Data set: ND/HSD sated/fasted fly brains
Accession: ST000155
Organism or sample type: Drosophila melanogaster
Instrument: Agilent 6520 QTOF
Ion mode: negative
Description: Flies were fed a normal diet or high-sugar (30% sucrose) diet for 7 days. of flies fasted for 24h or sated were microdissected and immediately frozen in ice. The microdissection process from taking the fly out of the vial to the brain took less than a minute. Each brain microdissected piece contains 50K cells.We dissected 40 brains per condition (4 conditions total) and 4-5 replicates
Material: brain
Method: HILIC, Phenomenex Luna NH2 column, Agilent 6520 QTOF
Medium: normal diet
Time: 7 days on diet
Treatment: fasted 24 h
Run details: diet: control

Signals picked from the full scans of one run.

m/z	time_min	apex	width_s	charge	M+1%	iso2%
233.045	24.06	8.3e2	18	-	-	-
314.900	24.07	1.3e3	16	-	-	-
354.956	24.07	1.3e3	82	-	-	-
623.822	24.07	7.7e2	124	-	-	-
550.770	24.07	6.7e2	53	-	-	-
491.799	24.07	6.7e2	16	-	-	-
275.879	24.11	9.9e2	33	-	-	-
337.064	24.11	6.9e2	36	-	-	-
175.953	24.11	6.8e2	31	-	-	-
683.790	24.14	9.7e2	76	-	-	-
276.933	24.14	6.9e2	6	-	-	-
551.815	24.14	6.7e2	43	-	-	-
208.072	24.14	6.4e2	10	-	-	-
362.896	24.16	7.5e2	33	-	-	-
348.855	24.16	7.1e2	6	-	-	-
330.905	24.17	1.4e3	20	-	-	-
381.906	24.17	8.1e2	11	-	-	-
762.764	24.19	7.8e2	58	-	-	-
379.910	24.21	1.1e3	32	-	-	-
330.847	24.21	8.3e2	4	-	-	-
195.937	24.21	6.7e2	9	-	-	-
235.919	24.21	6.6e2	14	-	-	-
252.925	24.22	1.3e3	22	-	-	-
699.797	24.22	7.8e2	13	-	-	-
413.824	24.24	1.1e3	29	-	-	-
604.812	24.24	6.6e2	47	-	-	-
295.884	24.27	7.3e2	17	-	-	-
332.892	24.27	6.8e2	11	-	-	-
373.861	24.27	6.4e2	26	-	-	-
150.940	24.29	8.0e2	13	-	-	-
413.858	24.34	1.4e3	6	-	-	-
655.795	24.39	1.2e3	104	-	-	-
330.848	24.41	8.6e2	17	-	-	-
596.816	24.42	1.4e3	70	-	-	-
252.922	24.42	1.1e3	18	-	-	-
392.853	24.46	7.7e2	13	-	-	-
196.909	24.49	9.9e2	6	-	-	-
983.995	24.49	9.6e2	104	-	-	-
559.808	24.49	7.2e2	54	-	-	-
956.975	24.51	1.4e3	33	-	-	-
1030.012	24.51	1.1e3	91	-	-	-
1034.991	24.51	1.0e3	289	-	-	-
199.002	24.51	8.3e2	19	-	-	-
413.874	24.56	1.4e3	11	-	-	-
332.884	24.56	7.6e2	14	-	-	-
275.879	24.56	7.2e2	6	-	-	-
807.992	24.56	6.5e2	55	-	-	-
196.904	24.59	1.2e3	12	-	-	-
597.819	24.64	7.3e2	49	-	-	-
254.907	24.66	1.3e3	6	-	-	-
701.799	24.66	7.4e2	111	-	-	-
176.982	24.66	6.6e2	9	-	-	-
452.823	24.66	6.4e2	15	-	-	-
330.907	24.67	1.4e3	36	-	-	-
314.892	24.67	1.1e3	34	-	-	-
390.866	24.67	8.7e2	18	-	-	-
699.799	24.67	8.4e2	36	-	-	-
332.893	24.67	7.9e2	37	-	-	-
379.912	24.69	1.0e3	6	-	-	-
356.847	24.69	7.4e2	34	-	-	-
432.835	24.69	7.2e2	4	-	-	-
413.824	24.71	1.4e3	8	-	-	-
196.909	24.71	1.1e3	10	-	-	-
253.019	24.71	9.0e2	45	-	-	-
684.787	24.71	7.6e2	164	-	-	-
313.900	24.71	6.8e2	13	-	-	-
478.837	24.72	8.8e2	54	-	-	-
683.788	24.74	9.9e2	86	-	-	-
270.930	24.74	9.3e2	28	-	-	-
726.790	24.74	7.9e2	140	-	-	-
276.881	24.74	7.0e2	26	-	-	-
176.929	24.76	1.3e3	6	-	-	-
330.849	24.77	8.4e2	15	-	-	-
613.784	24.77	7.2e2	21	-	-	-
621.818	24.77	7.2e2	4	-	-	-
372.966	24.77	6.7e2	18	-	-	-
1030.014	24.81	1.3e3	27	-	-	-
339.894	24.81	1.3e3	38	-	-	-
399.866	24.81	9.9e2	8	-	-	-
1031.983	24.82	6.6e2	63	-	-	-
373.862	24.84	6.8e2	23	-	-	-
317.890	24.84	6.5e2	26	-	-	-
594.777	24.86	2.0e3	188	-	-	-
314.897	24.86	1.1e3	26	-	-	-
176.935	24.86	1.1e3	15	-	-	-
176.045	24.86	1.0e3	38	-	-	-
276.877	24.86	8.8e2	32	-	-	-
199.000	24.87	1.0e3	24	-	-	-
759.761	24.87	9.0e2	10	-	-	-
683.793	24.91	8.6e2	8	-	-	-
431.834	24.91	8.5e2	83	-	-	-
381.904	24.91	7.6e2	20	-	-	-
295.888	24.91	6.7e2	25	-	-	-
260.919	24.92	1.4e3	46	-	-	-
252.924	24.92	1.1e3	20	-	-	-
561.809	24.92	6.5e2	31	-	-	-
598.818	24.92	6.4e2	27	-	-	-
212.916	24.94	8.8e2	18	-	-	-
516.810	24.97	9.3e2	12	-	-	-
233.042	24.97	6.9e2	6	-	-	-
